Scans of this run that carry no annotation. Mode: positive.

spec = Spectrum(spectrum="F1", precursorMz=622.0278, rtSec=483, mass=[111.114, 162.910, 301.163, 309.086, 331.951, 353.959, 393.008, 412.253, 413.976, 455.995, 476.018, 562.607, 603.545, 618.913, 619.428, 619.926, 620.417, 622.026], abundance=[191, 171, 150, 150, 184, 178, 191, 152, 202, 144, 187, 157, 182, 187, 564, 506, 523, 999])

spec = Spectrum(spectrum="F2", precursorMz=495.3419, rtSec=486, mass=[115.112, 184.882, 185.890, 190.023, 248.211, 253.092, 271.319, 290.232, 297.189, 302.019, 314.202, 453.803, 457.231, 468.831, 481.355, 489.798, 492.853, 493.358], abundance=[951, 999, 582, 999, 500, 951, 785, 701, 511, 511, 999, 701, 582, 749, 428, 404, 808, 761])

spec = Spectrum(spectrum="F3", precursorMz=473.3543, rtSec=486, mass=[115.078, 115.107, 117.089, 131.064, 173.151, 175.130, 175.212, 176.138, 190.899, 233.177, 240.111, 254.036, 290.865, 291.199, 291.218, 310.234, 464.276, 465.342], abundance=[171, 590, 999, 243, 643, 532, 212, 320, 262, 498, 185, 169, 154, 144, 154, 289, 238, 169])

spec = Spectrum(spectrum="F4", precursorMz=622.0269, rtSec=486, mass=[98.985, 101.058, 101.093, 185.187, 186.962, 217.150, 271.935, 275.181, 301.262, 315.272, 333.217, 397.243, 413.977, 474.907, 537.304, 619.403, 619.909, 622.027], abundance=[84, 120, 115, 87, 98, 71, 83, 113, 89, 70, 85, 77, 142, 85, 103, 175, 202, 999])

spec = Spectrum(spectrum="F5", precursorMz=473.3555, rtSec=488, mass=[115.075, 116.113, 117.088, 118.086, 175.129, 228.117, 233.170, 234.173, 280.932, 291.216, 292.213, 304.040, 355.295, 361.198, 367.264, 368.277, 384.738, 473.359], abundance=[184, 123, 999, 150, 271, 196, 225, 167, 192, 135, 165, 140, 123, 119, 173, 138, 113, 140])

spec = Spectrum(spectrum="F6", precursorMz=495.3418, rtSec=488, mass=[96.924, 115.070, 115.108, 120.004, 154.129, 219.146, 228.122, 229.801, 242.280, 255.958, 270.308, 282.692, 298.343, 330.201, 333.274, 427.312, 469.687, 495.335], abundance=[156, 103, 100, 74, 105, 77, 113, 106, 107, 64, 93, 79, 76, 105, 84, 77, 65, 999])

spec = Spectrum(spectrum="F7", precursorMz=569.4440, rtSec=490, mass=[85.099, 95.086, 117.085, 184.892, 193.092, 251.159, 261.218, 283.083, 298.245, 303.267, 305.256, 319.261, 451.344, 566.316, 566.603, 567.038, 567.405, 567.508], abundance=[167, 142, 141, 114, 147, 98, 999, 101, 127, 136, 117, 366, 141, 155, 107, 121, 150, 136])

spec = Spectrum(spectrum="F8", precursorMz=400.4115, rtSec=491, mass=[109.097, 228.114, 231.930, 286.227, 320.313, 331.901, 332.320, 355.340, 368.970, 382.396, 382.432, 383.408, 385.330, 398.208, 400.408], abundance=[105, 120, 151, 160, 162, 274, 118, 111, 45, 120, 53, 189, 151, 147, 999])

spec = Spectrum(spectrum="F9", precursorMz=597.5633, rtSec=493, mass=[133.083, 177.104, 191.121, 230.985, 303.171, 311.161, 341.338, 369.807, 384.938, 440.294, 517.178, 537.513, 553.551, 569.233, 582.780, 595.259, 595.438, 597.555], abundance=[153, 149, 93, 98, 128, 125, 112, 136, 112, 126, 143, 174, 138, 146, 148, 95, 95, 999])

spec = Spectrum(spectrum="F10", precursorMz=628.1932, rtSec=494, mass=[167.056, 223.062, 224.059, 225.050, 266.995, 268.995, 281.047, 285.012, 299.059, 355.069, 357.067, 359.023, 360.025, 371.096, 372.100, 373.095, 445.122, 626.424], abundance=[117, 197, 113, 159, 212, 118, 215, 176, 267, 487, 103, 261, 109, 999, 287, 213, 195, 195])

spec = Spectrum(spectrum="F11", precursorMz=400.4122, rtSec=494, mass=[163.087, 190.898, 192.928, 210.901, 246.120, 298.806, 363.366, 364.404, 381.317, 382.055, 382.404, 384.334, 386.209, 387.948, 398.315, 400.412], abundance=[52, 61, 64, 28, 133, 78, 30, 71, 125, 78, 193, 72, 149, 33, 75, 999])

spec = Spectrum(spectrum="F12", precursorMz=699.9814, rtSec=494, mass=[117.053, 190.899, 234.175, 258.251, 313.208, 360.245, 374.813, 376.185, 413.314, 422.390, 439.396, 473.320, 476.338, 666.725, 696.469, 697.499, 697.969, 699.976], abundance=[156, 292, 160, 218, 177, 276, 192, 156, 208, 189, 168, 160, 216, 175, 175, 371, 208, 999])

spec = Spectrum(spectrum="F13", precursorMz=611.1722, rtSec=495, mass=[101.067, 190.897, 193.024, 209.140, 213.103, 228.101, 243.144, 250.971, 266.998, 285.005, 286.003, 342.022, 355.068, 357.067, 371.095, 471.263, 525.315, 582.390], abundance=[238, 176, 178, 180, 178, 298, 178, 203, 420, 337, 225, 225, 999, 385, 904, 199, 190, 236])

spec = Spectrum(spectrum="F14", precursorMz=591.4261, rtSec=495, mass=[98.979, 229.223, 239.092, 274.161, 277.195, 281.048, 284.032, 323.011, 333.216, 355.072, 356.074, 358.050, 393.279, 550.947, 580.371, 588.882, 589.419, 589.738], abundance=[301, 413, 271, 418, 336, 319, 344, 323, 267, 521, 293, 289, 392, 310, 280, 267, 999, 267])

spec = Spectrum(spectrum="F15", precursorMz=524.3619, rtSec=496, mass=[115.109, 132.983, 135.115, 173.155, 256.089, 296.328, 300.056, 311.217, 331.309, 356.962, 373.211, 441.345, 448.307, 459.844, 505.697, 513.883, 522.605, 524.362], abundance=[46, 51, 67, 55, 62, 44, 51, 64, 41, 37, 39, 48, 60, 38, 79, 75, 45, 999])

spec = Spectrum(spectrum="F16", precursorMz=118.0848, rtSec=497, mass=[118.061, 118.086], abundance=[82, 999])

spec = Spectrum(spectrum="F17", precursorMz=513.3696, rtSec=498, mass=[115.108, 117.091, 173.152, 174.155, 175.131, 214.148, 219.211, 228.118, 231.197, 233.176, 251.182, 285.269, 290.239, 347.281, 348.284, 463.367, 486.353, 487.317], abundance=[219, 285, 999, 104, 176, 137, 120, 110, 383, 137, 157, 112, 113, 159, 105, 110, 105, 308])

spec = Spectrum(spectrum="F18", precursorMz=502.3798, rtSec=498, mass=[101.097, 115.074, 115.108, 117.090, 117.132, 118.091, 157.122, 173.151, 174.157, 175.131, 231.149, 233.173, 291.221, 407.298, 419.379, 425.308, 465.339, 487.311], abundance=[128, 223, 954, 999, 138, 121, 186, 511, 379, 743, 112, 267, 186, 136, 112, 112, 149, 115])

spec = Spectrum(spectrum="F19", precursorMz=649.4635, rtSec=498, mass=[101.055, 115.076, 129.085, 175.130, 206.147, 233.179, 255.202, 329.185, 347.251, 354.832, 448.782, 473.295, 521.319, 561.262, 646.488, 647.507, 647.932, 649.472], abundance=[104, 28, 37, 27, 32, 33, 29, 43, 27, 48, 30, 27, 41, 34, 66, 51, 31, 999])

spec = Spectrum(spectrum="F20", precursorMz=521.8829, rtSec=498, mass=[81.029, 115.108, 133.087, 156.139, 173.152, 175.134, 185.131, 214.156, 231.225, 243.177, 249.203, 281.152, 301.226, 330.241, 331.726, 385.252, 441.355, 481.331], abundance=[336, 999, 386, 413, 908, 377, 413, 917, 354, 418, 568, 395, 454, 363, 454, 649, 949, 354])

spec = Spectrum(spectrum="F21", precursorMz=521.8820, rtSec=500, mass=[107.963, 115.111, 173.152, 214.150, 231.191, 246.074, 270.296, 271.300, 323.248, 347.273, 371.245, 407.294, 441.347, 480.876, 502.346, 507.427, 515.713, 518.679], abundance=[260, 719, 529, 460, 285, 430, 310, 330, 310, 679, 385, 445, 999, 370, 275, 265, 455, 480])

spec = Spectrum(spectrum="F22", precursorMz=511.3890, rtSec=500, mass=[81.028, 85.101, 115.107, 117.088, 173.152, 175.128, 185.133, 214.154, 231.198, 233.179, 289.234, 347.287, 371.229, 405.333, 427.292, 429.277, 487.320, 509.332], abundance=[111, 104, 405, 112, 999, 170, 145, 137, 314, 193, 178, 100, 131, 220, 159, 179, 133, 157])

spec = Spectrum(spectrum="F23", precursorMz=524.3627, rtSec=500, mass=[80.945, 81.034, 115.107, 117.092, 173.154, 177.103, 231.190, 233.171, 243.171, 261.151, 309.221, 313.195, 381.317, 403.269, 441.351, 442.339, 508.418, 524.357], abundance=[15, 28, 29, 29, 42, 13, 38, 20, 23, 18, 14, 17, 15, 14, 36, 15, 22, 999])

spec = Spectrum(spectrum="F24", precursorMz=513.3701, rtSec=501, mass=[81.026, 115.110, 162.121, 173.152, 173.218, 174.152, 214.153, 231.193, 241.059, 272.699, 335.747, 370.276, 371.233, 387.271, 427.311, 429.271, 503.358, 511.857], abundance=[137, 999, 137, 526, 116, 214, 193, 258, 156, 142, 143, 115, 105, 105, 112, 245, 140, 190])

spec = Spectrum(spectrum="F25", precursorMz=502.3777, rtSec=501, mass=[115.073, 115.109, 116.112, 117.087, 118.090, 145.119, 173.152, 175.130, 196.124, 231.159, 233.174, 291.215, 292.218, 302.965, 333.936, 349.261, 500.389, 502.382], abundance=[234, 999, 240, 735, 267, 212, 482, 387, 272, 193, 387, 223, 240, 223, 261, 267, 207, 389])

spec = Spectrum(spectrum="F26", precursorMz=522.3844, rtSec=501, mass=[117.098, 118.093, 133.007, 173.155, 177.116, 178.073, 196.873, 225.064, 243.180, 272.192, 272.701, 296.037, 302.797, 327.205, 383.005, 441.347, 442.370, 519.554], abundance=[386, 298, 420, 609, 323, 374, 336, 285, 327, 298, 290, 348, 399, 327, 306, 999, 298, 395])

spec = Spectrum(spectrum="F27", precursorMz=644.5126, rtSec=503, mass=[226.097, 239.141, 261.223, 283.257, 316.257, 319.262, 320.003, 359.191, 361.314, 453.296, 502.907, 587.537, 588.555, 625.063, 627.497, 641.413, 641.529, 644.509], abundance=[416, 446, 696, 619, 624, 642, 470, 600, 446, 553, 416, 464, 505, 613, 999, 464, 446, 613])

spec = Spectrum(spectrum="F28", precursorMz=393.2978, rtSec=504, mass=[82.933, 149.022, 150.025, 225.042, 229.090, 275.161, 352.395, 366.197], abundance=[857, 999, 691, 681, 768, 857, 538, 560])

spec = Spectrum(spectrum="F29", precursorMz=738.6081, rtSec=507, mass=[145.119, 176.082, 250.992, 271.152, 284.047, 289.236, 290.291, 337.918, 342.002, 361.290, 433.350, 466.363, 505.327, 553.402, 597.387, 649.526, 720.403, 735.508], abundance=[999, 108, 139, 121, 97, 360, 199, 101, 95, 119, 122, 102, 121, 145, 141, 92, 94, 114])

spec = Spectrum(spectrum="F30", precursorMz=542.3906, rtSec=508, mass=[81.029, 101.094, 115.111, 117.090, 157.123, 173.153, 175.135, 233.172, 272.204, 272.251, 272.695, 289.239, 352.250, 369.263, 382.153, 463.397, 472.284, 540.851], abundance=[533, 340, 625, 714, 308, 999, 260, 340, 285, 217, 256, 417, 206, 270, 221, 407, 213, 200])

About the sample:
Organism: Homo sapiens
Instrument: maXis
Preparation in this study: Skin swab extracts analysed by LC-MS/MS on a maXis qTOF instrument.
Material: skin swab extract
Dataset: skin swabs
